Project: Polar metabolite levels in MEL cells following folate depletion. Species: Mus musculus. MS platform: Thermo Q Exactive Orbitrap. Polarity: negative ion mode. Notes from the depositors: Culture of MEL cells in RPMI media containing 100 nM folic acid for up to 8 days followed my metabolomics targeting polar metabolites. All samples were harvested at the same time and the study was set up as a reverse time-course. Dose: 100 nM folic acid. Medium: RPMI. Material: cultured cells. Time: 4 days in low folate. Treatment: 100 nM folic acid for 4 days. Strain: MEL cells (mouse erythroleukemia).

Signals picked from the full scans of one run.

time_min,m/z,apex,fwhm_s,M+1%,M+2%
8.36,146.025,4.1e4,9,-,-
8.36,201.052,3.9e4,9,-,-
8.36,325.019,2.7e4,9,-,-
8.36,162.013,2.5e4,9,-,-
8.40,355.053,4.3e5,18,21,-
8.40,437.072,4.1e5,12,-,-
8.40,267.026,3.9e5,12,-,-
8.40,401.014,3.5e5,12,-,-
8.40,409.045,3.1e5,28,-,-
8.40,116.983,2.8e5,30,-,-
8.40,172.002,2.5e5,21,-,-
8.40,181.072,2.2e5,16,-,-
8.40,363.039,2.0e5,18,-,-
8.40,257.042,1.8e5,14,-,-
8.40,408.061,1.7e5,28,-,-
8.40,232.984,1.7e5,12,-,-
8.40,379.017,1.5e5,51,-,-
8.40,406.045,1.2e5,42,-,-
8.40,128.983,1.2e5,14,-,-
8.40,202.073,1.1e5,12,-,-
8.40,399.043,8.6e4,16,-,-
8.40,408.048,7.8e4,12,-,-
8.40,342.078,7.4e4,9,-,-
8.40,349.018,7.3e4,12,-,-
8.40,78.959,7.1e4,12,-,-
8.40,271.040,6.1e4,9,-,-
8.40,426.072,5.5e4,12,-,-
8.40,258.026,5.1e4,14,-,-
8.44,357.069,4.6e5,16,16,-
8.44,103.004,3.9e5,43,-,-
8.44,435.056,2.7e5,12,-,-
8.44,96.978,2.7e5,18,-,-
8.44,337.059,1.8e5,9,-,-
8.44,572.083,1.8e5,14,-,-
8.44,664.121,7.1e4,12,-,-
8.44,513.077,5.4e4,7,-,-
8.48,334.048,5.2e5,14,-,-
8.48,353.054,4.8e5,14,-,-
8.48,307.049,4.5e5,14,-,-
8.48,308.068,3.7e5,9,-,-
8.48,334.060,1.8e5,16,-,-
8.48,352.071,1.6e5,14,-,-
8.48,306.052,1.5e5,12,-,-
8.48,157.012,1.5e5,9,-,-
8.48,352.058,1.1e5,14,-,-
8.48,134.048,8.2e4,14,-,-
8.48,381.050,6.5e4,9,-,-
8.48,382.081,4.8e4,9,-,-
8.51,192.989,2.1e5,9,-,-
8.51,444.083,1.8e5,16,-,-
8.51,317.033,1.2e5,9,-,-
8.55,200.021,4.3e5,55,-,-
8.55,134.895,4.2e5,16,-,-
8.55,166.976,3.2e5,14,-,-
8.55,309.047,2.8e5,11,-,-
8.55,239.004,2.4e5,18,-,-
8.55,156.968,1.5e5,11,-,-
8.55,74.962,1.4e5,16,-,-
8.55,169.834,1.3e5,11,-,-
8.55,156.031,1.2e5,14,-,-
8.55,118.952,1.1e5,11,-,-
8.55,174.078,9.5e4,9,-,-
8.59,288.032,3.4e5,14,-,-
8.59,227.088,2.1e5,9,-,-
8.59,136.892,1.7e5,11,-,-
8.59,290.029,1.3e5,9,-,-
8.59,164.837,8.4e4,11,-,-
8.63,330.920,4.7e5,11,-,-
8.63,168.837,3.2e5,21,-,-
8.63,263.089,3.2e5,14,-,-
8.63,152.884,3.0e5,9,-,-
8.63,226.907,2.6e5,9,-,-
8.63,227.109,2.5e5,9,-,-
8.63,136.864,2.5e5,48,-,-
8.63,348.088,2.3e5,9,-,-
8.63,332.917,2.2e5,11,-,-
8.63,329.924,2.0e5,9,-,-
8.63,230.004,1.8e5,9,-,-
8.63,323.080,1.3e5,11,-,-
8.63,228.900,8.2e4,9,-,-
8.67,146.867,4.6e5,16,-,-
8.67,170.834,4.1e5,21,-,-
8.67,130.890,3.3e5,14,-,-
8.67,293.998,3.1e5,9,-,-
8.67,110.899,2.5e5,20,-,-
8.67,274.178,2.5e5,16,-,-
8.67,313.005,2.1e5,16,-,-
8.67,390.983,1.8e5,18,-,-
8.67,320.093,1.7e5,11,-,-
8.67,248.055,1.7e5,20,-,-
8.67,150.887,1.5e5,14,-,-
8.67,358.127,1.4e5,14,-,-
8.67,208.047,1.3e5,87,-,-
8.67,142.051,1.2e5,11,-,-
8.67,337.042,1.1e5,18,-,-
8.67,228.878,9.5e4,14,-,-
8.67,158.994,8.8e4,11,-,-
8.67,312.009,6.7e4,9,-,-
8.67,97.002,5.9e4,14,-,-
8.71,144.870,4.0e5,16,-,-
8.71,128.893,3.7e5,14,-,-
8.71,283.031,3.7e5,14,-,-
8.71,198.955,3.1e5,18,-,-
8.71,229.003,2.8e5,23,-,-
8.71,164.840,2.5e5,11,-,-
8.71,172.831,2.2e5,18,-,-
8.71,361.009,1.8e5,11,-,-
8.71,207.034,1.5e5,16,-,-
8.71,312.909,1.3e5,11,-,-
8.71,145.062,1.1e5,11,-,-
8.71,169.099,9.5e4,9,-,-
8.71,138.020,8.8e4,9,-,-
8.74,216.994,4.6e5,16,-,-
8.74,246.058,4.4e5,23,-,-
8.74,286.913,4.3e5,9,-,-
8.74,182.988,4.0e5,18,-,-
8.74,252.942,2.9e5,14,-,-
8.74,196.986,2.6e5,18,-,-
8.74,321.005,2.0e5,11,-,-
8.74,132.887,1.3e5,11,-,-
8.74,127.015,9.3e4,16,-,-
8.78,247.005,4.3e5,25,-,-
8.78,130.958,3.5e5,20,-,-
8.78,96.922,2.5e5,23,-,-
8.78,164.012,2.4e5,9,-,-
8.78,74.940,2.1e5,11,-,-
8.78,96.973,2.0e5,11,-,-
8.78,126.904,2.0e5,25,-,-
8.78,209.935,2.0e5,9,-,-
8.78,162.843,1.9e5,11,-,-
8.78,134.046,1.9e5,14,-,-
8.78,148.864,1.8e5,11,-,-
8.78,318.011,1.7e5,9,-,-
8.78,236.078,1.6e5,14,-,-
8.78,241.030,1.5e5,9,-,-
8.78,214.013,1.2e5,14,-,-
8.78,120.013,1.2e5,11,-,-
8.78,144.957,1.2e5,9,-,-
8.78,162.041,1.1e5,21,-,-
8.78,97.002,7.9e4,14,-,-
8.82,112.986,5.0e5,27,-,-
8.82,70.946,5.0e5,14,-,-
8.82,242.008,4.1e5,20,-,-
8.82,207.015,3.8e5,11,-,-
8.82,152.996,3.6e5,27,-,-
8.82,347.076,3.5e5,14,-,-
8.82,226.884,3.4e5,25,-,-
8.82,227.012,3.3e5,27,-,-
8.82,129.039,3.1e5,20,-,-
8.82,108.902,3.0e5,23,-,-
8.82,227.088,2.9e5,9,-,-
8.82,124.988,2.9e5,23,-,-
8.82,175.014,2.8e5,25,-,-
8.82,212.003,2.6e5,14,-,-
8.82,168.013,2.4e5,18,-,-
8.82,208.002,2.4e5,16,-,-
8.82,329.154,2.0e5,14,-,-
8.82,166.015,1.9e5,14,-,-
8.82,378.086,1.9e5,27,-,-
8.82,145.051,1.8e5,32,-,-
8.82,73.030,1.7e5,41,-,-
8.82,183.007,1.7e5,9,-,-
8.82,409.988,1.5e5,9,-,-
8.82,217.017,1.5e5,18,-,-
8.82,146.046,1.4e5,11,-,-
8.82,152.036,1.3e5,18,-,-
8.82,128.901,1.3e5,11,-,-
8.82,74.025,1.2e5,16,-,-
8.82,154.999,8.4e4,27,-,-
8.86,378.099,5.0e5,14,-,-
8.86,352.029,4.6e5,11,-,-
8.86,223.997,3.6e5,25,-,-
8.86,168.025,3.5e5,11,-,-
8.86,75.009,3.4e5,52,-,-
8.86,116.036,3.4e5,32,-,-
8.86,188.021,2.8e5,20,-,-
8.86,172.026,2.5e5,11,-,-
8.86,162.840,2.1e5,30,-,-
8.86,118.015,2.1e5,25,-,-
8.86,130.999,1.8e5,16,-,-
8.86,366.110,1.6e5,23,-,-
8.86,158.083,1.5e5,34,-,-
8.86,156.031,1.2e5,20,-,-
8.86,371.085,9.8e4,25,-,-
8.86,106.023,8.9e4,14,-,-
8.89,274.982,3.4e5,9,-,-
8.89,82.954,2.4e5,14,-,-
8.89,160.842,2.4e5,27,-,-
8.89,323.080,2.3e5,14,-,-
8.89,122.025,1.7e5,36,-,-
8.89,84.951,1.5e5,14,-,-
8.93,766.115,4.2e5,16,-,-
8.93,199.806,3.9e5,11,-,-
8.93,551.173,3.3e5,11,-,-
8.93,230.020,2.4e5,11,-,-
8.93,327.058,1.9e5,16,-,-
8.93,213.017,1.6e5,16,-,-
8.93,74.962,1.5e5,18,-,-
8.93,98.025,1.5e5,23,-,-
8.93,396.047,1.3e5,11,-,-
